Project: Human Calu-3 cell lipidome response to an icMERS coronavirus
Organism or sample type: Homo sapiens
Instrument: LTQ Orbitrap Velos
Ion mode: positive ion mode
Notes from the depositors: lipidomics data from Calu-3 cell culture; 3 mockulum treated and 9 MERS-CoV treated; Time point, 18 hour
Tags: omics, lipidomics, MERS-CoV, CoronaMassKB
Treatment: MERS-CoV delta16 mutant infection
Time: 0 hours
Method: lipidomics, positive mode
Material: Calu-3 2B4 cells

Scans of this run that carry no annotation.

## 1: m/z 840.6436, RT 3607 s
184.0325[1.00]
207.9559[0.05]
633.7142[0.05]
655.6813[0.71]
753.7039[0.04]
781.6932[0.11]
782.7390[0.05]

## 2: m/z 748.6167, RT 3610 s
184.0159[1.00]
185.0244[0.22]
186.0249[0.09]
364.2806[0.14]
385.3397[0.06]
563.6420[0.05]
605.6462[0.07]
606.7081[0.10]
607.6726[0.79]

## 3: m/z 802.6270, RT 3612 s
183.9838[1.00]
184.9058[0.05]
414.3000[0.14]
509.3124[0.07]
661.6451[0.11]
662.6608[0.14]
679.7504[0.10]
680.6671[0.07]
759.6367[0.84]
760.6298[0.98]
785.7491[0.17]

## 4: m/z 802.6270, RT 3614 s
183.9699[0.25]
414.2687[0.09]
603.5663[0.05]
661.6030[0.13]
679.6176[0.09]
759.5907[1.00]

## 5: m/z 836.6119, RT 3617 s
146.9820[0.91]
184.0736[1.00]
631.5660[0.47]
652.5972[0.05]
653.5462[0.85]
777.5344[0.18]

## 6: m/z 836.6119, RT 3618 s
651.5831[0.16]
653.5961[0.16]
777.5844[1.00]

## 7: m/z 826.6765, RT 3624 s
120.9663[0.04]
184.0736[1.00]
185.0769[0.10]
222.0142[0.09]
605.5510[0.05]
643.5863[0.05]
685.5527[0.05]
783.5278[0.05]

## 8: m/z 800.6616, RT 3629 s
184.0038[1.00]
184.9915[0.16]
659.7274[0.16]
757.5952[0.08]
782.7413[0.13]

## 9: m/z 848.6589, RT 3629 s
184.0738[0.15]
848.6605[1.00]

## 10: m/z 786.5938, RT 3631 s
183.9746[1.00]
322.3275[0.04]
603.6293[0.05]
604.6251[0.07]
605.6401[0.13]
623.6560[0.06]
631.5987[0.05]
645.6199[0.96]
726.5377[0.09]

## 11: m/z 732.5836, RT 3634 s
95.0853[0.04]
97.1011[0.04]
184.0737[1.00]
266.2845[0.04]
267.2880[0.05]
339.2898[0.29]
340.2932[0.49]
341.2963[0.27]
364.2617[0.07]
365.2654[0.11]
366.2681[0.06]
367.3215[0.35]
368.3247[0.68]
369.3276[0.46]
392.2935[0.04]
393.2966[0.07]
394.2992[0.05]

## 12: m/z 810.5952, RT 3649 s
125.0000[0.06]
146.9820[0.35]
184.0737[1.00]
605.5515[0.11]
627.5323[0.08]

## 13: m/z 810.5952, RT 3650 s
184.0169[0.10]
627.6589[0.18]
629.7519[0.08]
669.7374[0.06]
750.7648[0.10]
751.6435[1.00]

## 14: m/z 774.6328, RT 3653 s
184.0736[1.00]
185.0770[0.17]
186.0778[0.06]

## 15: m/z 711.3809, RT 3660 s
307.2715[0.04]
319.3837[0.31]
337.3519[1.00]
339.9827[0.31]
441.3686[0.10]
442.2979[0.13]
564.6336[0.09]
565.6469[0.24]
586.6019[0.10]
587.5431[0.12]
590.6300[0.31]
591.6166[0.36]
612.6885[0.42]
613.6293[0.26]
692.1913[0.04]
693.1093[0.11]
694.2652[0.75]

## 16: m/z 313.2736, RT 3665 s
81.0406[0.28]
83.0584[0.18]
85.0928[0.09]
95.0391[0.31]
97.0974[0.15]
109.0675[0.23]
111.0753[0.05]
123.0166[0.22]
125.0775[0.08]
137.0630[0.19]
151.0847[0.11]
165.1742[0.07]
221.2282[0.16]
239.1619[0.76]
257.2655[1.00]
295.2386[0.07]

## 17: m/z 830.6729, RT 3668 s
184.0032[0.31]
185.0905[0.05]
385.3315[0.19]
446.4054[1.00]
631.7324[0.09]
645.6693[0.09]
689.7628[0.10]
771.6602[0.07]
786.9064[0.04]
787.6582[0.29]
812.7350[0.16]

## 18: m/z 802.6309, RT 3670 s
184.0098[0.83]
442.3348[0.07]
640.7137[0.05]
661.6431[0.17]
679.6659[0.07]
759.6228[1.00]

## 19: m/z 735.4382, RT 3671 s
184.0094[0.68]
185.0467[0.05]
307.2879[0.04]
322.0196[0.26]
361.4113[0.32]
379.3874[1.00]
589.6413[0.25]
592.6937[0.10]
593.6699[0.29]
594.6751[0.27]
611.6373[0.43]
615.5717[0.06]
637.6747[0.10]
716.9767[0.05]
718.3076[0.43]

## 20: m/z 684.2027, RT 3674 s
147.0659[0.07]
149.0451[0.28]
207.0328[0.09]
221.0848[0.47]
223.0641[0.07]
225.0434[0.27]
239.0955[0.15]
266.9995[0.08]
281.0518[0.18]
285.0100[0.17]
299.0623[0.13]
341.0183[1.00]
355.0708[0.66]
359.0292[0.74]
400.9854[0.16]
418.9959[0.05]
429.0893[0.39]
475.0043[0.08]

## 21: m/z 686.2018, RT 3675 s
149.0450[0.37]
221.0847[0.68]
222.0855[0.18]
223.0804[0.20]
225.0435[0.40]
239.0951[0.20]
341.0183[0.87]
342.0187[0.48]
343.0162[0.95]
355.0706[0.83]
356.0714[0.44]
357.0684[0.79]
359.0291[0.68]
360.0298[0.37]
361.0269[0.65]
429.0894[0.48]
430.0903[0.38]
431.0877[1.00]

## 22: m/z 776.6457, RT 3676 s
184.0737[1.00]
185.0772[0.21]
186.0780[0.08]
652.6021[0.10]

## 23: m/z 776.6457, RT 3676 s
184.0211[1.00]
185.0079[0.21]
186.0064[0.06]
652.7048[0.74]

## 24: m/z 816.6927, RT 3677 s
124.9999[0.10]
184.0737[1.00]
185.0771[0.29]
186.0779[0.20]

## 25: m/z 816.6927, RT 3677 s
184.0226[1.00]
185.0268[0.39]
186.0172[0.24]
631.6933[0.17]
757.6340[0.06]
773.6434[0.07]
798.7388[0.32]

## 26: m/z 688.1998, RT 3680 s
149.0451[0.45]
151.0418[0.25]
221.0846[0.44]
222.0848[0.26]
223.0801[0.30]
225.0430[0.29]
341.0180[0.35]
342.0179[0.42]
343.0164[1.00]
344.0160[0.44]
345.0135[0.42]
357.0687[0.62]
358.0682[0.32]
359.0582[0.30]
361.0264[0.74]
362.0273[0.33]
363.0251[0.32]
433.0856[0.28]

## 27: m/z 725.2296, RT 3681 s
266.2743[0.05]
361.3065[0.25]
362.3265[0.12]
364.3084[1.00]
365.3217[0.46]
578.6468[0.05]
600.6883[0.20]
601.6848[0.10]
627.7672[0.13]
665.8954[0.04]
666.6118[0.29]
681.6441[0.15]
682.6605[0.12]
706.7879[0.17]
707.6343[0.21]
708.5507[0.04]

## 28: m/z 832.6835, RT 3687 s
387.2872[0.27]
446.3668[1.00]
691.6683[0.05]
814.6622[0.12]

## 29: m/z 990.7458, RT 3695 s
264.3181[0.05]
413.1414[0.05]
426.1567[0.08]
446.2209[0.04]
566.5906[0.07]
629.7889[0.08]
648.8390[0.63]
649.6428[0.04]
652.6682[0.05]
737.9797[0.11]
750.8714[0.05]
770.7540[0.16]
808.7554[0.09]
810.6964[0.34]
811.6689[0.05]
855.0518[0.06]
931.9701[0.04]
972.8104[1.00]

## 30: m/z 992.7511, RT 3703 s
290.0992[0.22]
365.2419[0.17]
435.3196[0.19]
627.5403[0.19]
635.7448[0.40]
645.5988[0.31]
650.7885[0.34]
731.6877[0.17]
757.9464[0.19]
849.7945[0.17]
904.6324[0.23]
932.8049[0.36]
933.6679[0.89]
934.6458[0.23]
940.1461[0.20]
958.0643[0.19]
974.8676[0.92]
975.7640[1.00]

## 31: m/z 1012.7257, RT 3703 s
850.6750[0.62]
851.6795[0.06]
1012.7286[1.00]

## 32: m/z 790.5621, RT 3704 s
183.9678[0.51]
184.9628[0.11]
605.5967[1.00]

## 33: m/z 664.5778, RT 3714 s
341.3181[0.04]
342.3344[0.07]
343.3624[0.05]
552.4236[0.11]
607.4099[0.14]
608.4992[1.00]
629.6552[0.08]
646.6849[0.06]
647.6324[0.22]

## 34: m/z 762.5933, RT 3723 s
184.0272[1.00]
185.0046[0.11]
186.0129[0.04]
577.5765[0.25]

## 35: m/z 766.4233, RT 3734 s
95.0852[0.04]
120.9662[0.22]
135.1174[0.06]
146.9819[0.19]
164.0085[0.29]
184.0737[1.00]
185.0770[0.04]
279.2699[0.05]
294.3150[0.09]
295.3192[0.09]
321.3154[0.05]
322.3466[0.04]
323.3514[0.06]
603.5772[0.09]
625.5630[0.05]
668.4753[0.19]
707.4978[0.14]
723.5300[0.33]

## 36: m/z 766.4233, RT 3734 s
183.9873[0.11]
294.2738[0.04]
406.3141[0.04]
428.3088[0.05]
603.7233[0.04]
625.5824[0.21]
641.6992[0.04]
668.5459[0.20]
707.5499[0.54]
723.6118[1.00]
748.7627[0.05]

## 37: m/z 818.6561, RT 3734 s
124.9999[0.08]
184.0736[1.00]
185.0772[0.24]
186.0779[0.12]

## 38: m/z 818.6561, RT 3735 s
184.0557[1.00]
185.0242[0.29]
186.0222[0.14]
434.3832[0.06]
633.7178[0.50]
759.6204[0.09]
800.7957[0.10]

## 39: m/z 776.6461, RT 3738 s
183.9794[1.00]
184.9702[0.22]
185.9704[0.06]
652.6445[0.14]

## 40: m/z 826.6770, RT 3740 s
183.9544[0.19]
627.5398[0.07]
683.6356[0.05]
684.7704[0.10]
685.6377[1.00]

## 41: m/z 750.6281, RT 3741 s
184.0736[1.00]
185.0771[0.25]
186.0778[0.10]
371.0473[0.11]

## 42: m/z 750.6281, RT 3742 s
183.9874[1.00]
184.9708[0.29]
186.0184[0.12]
364.2298[0.25]
371.0398[0.62]
372.0197[0.20]
387.2889[0.09]
390.2810[0.12]
609.6299[0.06]
626.6375[0.17]
732.5644[0.09]

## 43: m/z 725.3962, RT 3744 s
333.3505[0.22]
340.0458[0.26]
351.3670[1.00]
707.8108[0.09]
708.4337[0.38]

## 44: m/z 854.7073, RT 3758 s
184.0736[1.00]
185.0769[0.05]
186.0776[0.06]
671.6151[0.14]
795.6093[0.12]

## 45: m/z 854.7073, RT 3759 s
184.0230[0.15]
655.6922[0.56]
669.7177[0.04]
671.6154[0.06]
674.6859[0.12]
713.7371[0.15]
767.5818[0.05]
769.8365[0.06]
795.6802[1.00]
796.8223[0.24]
811.6649[0.28]
836.8094[0.33]
837.5921[0.06]
845.8145[0.04]

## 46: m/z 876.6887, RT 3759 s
184.0737[0.44]
876.6911[1.00]

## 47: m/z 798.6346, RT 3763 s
184.0364[0.32]
657.7333[0.06]
737.7316[0.10]
738.6925[1.00]
739.6857[0.57]

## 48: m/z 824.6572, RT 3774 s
183.9784[0.61]
683.6360[1.00]
764.6450[0.11]
765.6014[0.56]

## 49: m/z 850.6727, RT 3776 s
184.0737[0.13]
850.6747[1.00]

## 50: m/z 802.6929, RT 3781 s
184.0736[1.00]
185.0771[0.12]

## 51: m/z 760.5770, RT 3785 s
183.9937[1.00]
364.2900[0.17]
365.3915[0.22]
366.2906[0.08]
367.3723[0.11]
368.3728[0.16]
369.3349[0.11]
392.3523[0.51]
393.3214[0.74]
394.3096[0.35]
396.4060[0.08]
421.3706[0.08]
422.3367[0.05]
447.4164[0.05]
448.4095[0.06]
619.6646[0.07]
741.6403[0.07]
742.6879[0.24]

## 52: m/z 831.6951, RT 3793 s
183.9588[0.26]
385.2881[0.23]
448.3771[1.00]
789.6846[0.08]
814.6783[0.22]

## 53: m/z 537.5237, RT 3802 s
113.0247[0.09]
123.0504[0.07]
127.0415[0.12]
137.0327[0.04]
141.0446[0.16]
151.1454[0.05]
155.1440[0.19]
169.1044[0.18]
183.1523[0.06]
225.2758[0.29]
239.1857[0.18]
257.1979[0.05]
263.2342[0.32]
281.2018[1.00]
297.2836[0.39]
519.4993[0.15]
520.2770[0.06]

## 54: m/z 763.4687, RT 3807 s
184.0058[0.56]
185.0811[0.07]
282.1240[0.04]
283.1238[0.05]
322.0290[0.21]
389.4465[0.34]
407.4119[1.00]
506.2291[0.07]
507.2343[0.05]
508.1950[0.04]
617.6245[0.04]
620.8117[0.06]
621.7534[0.17]
622.7380[0.12]
639.6683[0.05]
643.7153[0.04]
665.6275[0.07]
746.3536[0.27]

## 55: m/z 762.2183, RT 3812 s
184.0181[0.59]
184.9987[0.08]
281.0097[0.14]
282.0426[0.12]
283.0125[0.23]
284.0970[0.07]
285.1042[0.04]
430.1268[0.05]
431.0969[0.13]
432.1045[0.07]
433.0995[0.09]
504.2335[0.07]
505.1723[0.21]
506.1635[0.14]
507.1494[0.22]
619.7181[0.09]
620.6721[1.00]
621.6467[0.24]

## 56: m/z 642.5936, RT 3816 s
339.2901[0.09]
340.2999[0.18]
341.2726[0.31]
342.3162[0.30]
343.3595[0.19]
369.3183[0.05]
607.6212[0.63]
624.6581[1.00]
625.5996[0.74]

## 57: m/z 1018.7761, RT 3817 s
389.1016[0.09]
407.3563[0.14]
634.4655[0.08]
676.7503[0.14]
722.4731[0.09]
733.7056[0.09]
835.6713[0.16]
856.7026[0.38]
878.9039[0.11]
885.4017[0.09]
943.0261[0.08]
958.9706[0.14]
960.6581[0.10]
973.8763[0.10]
983.0721[0.08]
989.6832[0.08]
1000.8643[1.00]
1001.5880[0.17]

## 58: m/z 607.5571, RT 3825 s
248.2013[0.16]
249.2124[0.08]
265.2190[0.64]
266.2416[0.67]
267.2547[0.35]
268.2629[0.27]
269.2925[0.09]
322.3076[0.15]
323.3853[0.09]
339.3156[0.28]
341.3008[0.09]
342.3062[0.16]
532.5744[0.13]
533.5689[0.10]
550.7111[0.08]
551.4052[0.58]
588.7677[0.11]
589.6411[1.00]

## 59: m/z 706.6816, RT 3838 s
184.0736[1.00]
327.0786[0.05]
453.2190[0.08]
454.2230[0.12]
579.3603[0.05]
580.3635[0.20]

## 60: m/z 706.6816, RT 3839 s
183.9570[0.41]
454.2159[0.05]
565.5472[0.09]
579.3865[0.23]
580.4128[1.00]
581.3793[0.17]
688.8008[0.08]

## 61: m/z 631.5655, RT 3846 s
177.0841[0.05]
264.2143[0.67]
265.2355[0.24]
266.2575[0.16]
267.1968[0.09]
273.2767[0.16]
282.2416[0.07]
291.2211[0.26]
341.2853[0.45]
347.2839[0.55]
363.2592[0.07]
557.6558[0.11]
575.5902[0.06]
600.6433[0.10]
601.6788[0.07]
612.6614[0.79]
613.6362[0.84]
614.6754[1.00]

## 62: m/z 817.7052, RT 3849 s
184.0071[1.00]
184.9955[0.24]
185.9774[0.08]
799.8293[0.23]

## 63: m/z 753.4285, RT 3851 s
340.0082[0.22]
361.3988[0.32]
379.4074[1.00]
736.3439[0.35]

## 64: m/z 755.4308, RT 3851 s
340.1757[0.24]
341.1723[0.06]
342.0797[0.19]
361.3935[0.35]
362.3884[0.23]
379.3971[1.00]
695.6725[0.08]
696.6021[0.06]
711.6806[0.05]
736.5719[0.08]
737.7045[0.28]
738.5148[0.90]

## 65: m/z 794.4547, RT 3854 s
120.9662[0.05]
146.9819[0.13]
164.0085[0.07]
184.0736[1.00]
735.5300[0.13]
751.5623[0.07]

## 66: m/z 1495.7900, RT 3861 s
319.1115[0.39]
573.5989[0.20]
623.6602[0.18]
760.7870[0.18]
779.6648[0.43]
821.6953[0.22]
873.5522[1.00]
875.7087[0.49]
876.8660[0.16]
895.1993[0.40]
897.6305[0.65]
899.6982[0.40]
905.2545[0.29]
1323.8936[0.54]
1436.3099[0.35]
1451.4778[0.17]
1477.1543[0.36]
1477.8279[0.28]

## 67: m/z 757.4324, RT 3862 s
281.1229[0.16]
342.0793[0.21]
344.2239[0.18]
361.4395[0.18]
380.4679[0.69]
382.3698[0.24]
391.3192[0.18]
393.4095[0.25]
503.1938[0.16]
633.7968[0.17]
696.7843[0.19]
697.7267[0.64]
698.6456[1.00]
713.6417[0.17]
714.7081[0.20]
739.2208[0.40]
739.8801[0.73]
740.5023[1.00]

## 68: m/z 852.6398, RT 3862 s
184.0737[1.00]
425.3999[0.24]
711.6303[0.24]

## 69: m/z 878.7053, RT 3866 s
184.0739[0.38]
185.0773[0.02]
878.7070[1.00]

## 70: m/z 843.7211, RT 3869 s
184.0138[0.72]
184.9751[0.12]
659.6932[0.58]
682.7242[1.00]
785.6874[0.11]
801.6487[0.07]
826.8127[0.21]

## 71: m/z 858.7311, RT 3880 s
184.0150[0.23]
385.3682[0.07]
474.4864[0.28]
496.4885[0.09]
659.7590[0.06]
673.6887[0.18]
717.6973[0.11]
735.7915[0.11]
760.8441[0.05]
771.7120[0.10]
799.0379[0.08]
799.8013[0.10]
800.9618[0.04]
815.6962[1.00]
816.7223[0.10]
840.8137[0.28]

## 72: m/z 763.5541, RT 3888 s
184.0109[1.00]
185.0632[0.18]
186.0380[0.05]
578.7009[0.20]
617.6815[0.12]
622.8147[0.07]
639.6954[0.29]
664.5963[0.06]
665.6581[0.09]
703.8377[0.04]
744.8179[0.07]
745.7365[0.15]
746.7528[0.05]
755.3251[0.04]

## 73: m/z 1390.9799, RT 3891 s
599.6714[0.24]
685.5132[0.76]
727.7537[0.37]
786.7479[0.25]
790.9113[0.31]
793.7972[0.54]
811.9208[0.23]
824.5837[0.28]
1020.8126[0.23]
1024.8176[0.33]
1122.0256[0.24]
1183.3524[0.38]
1191.1956[0.36]
1254.5107[0.42]
1274.2451[0.23]
1339.4548[0.32]
1345.2841[0.45]
1372.7582[1.00]

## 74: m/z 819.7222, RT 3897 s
183.9737[1.00]
184.9575[0.30]
185.9784[0.11]
634.6555[0.08]
801.7525[0.17]
819.7128[0.06]
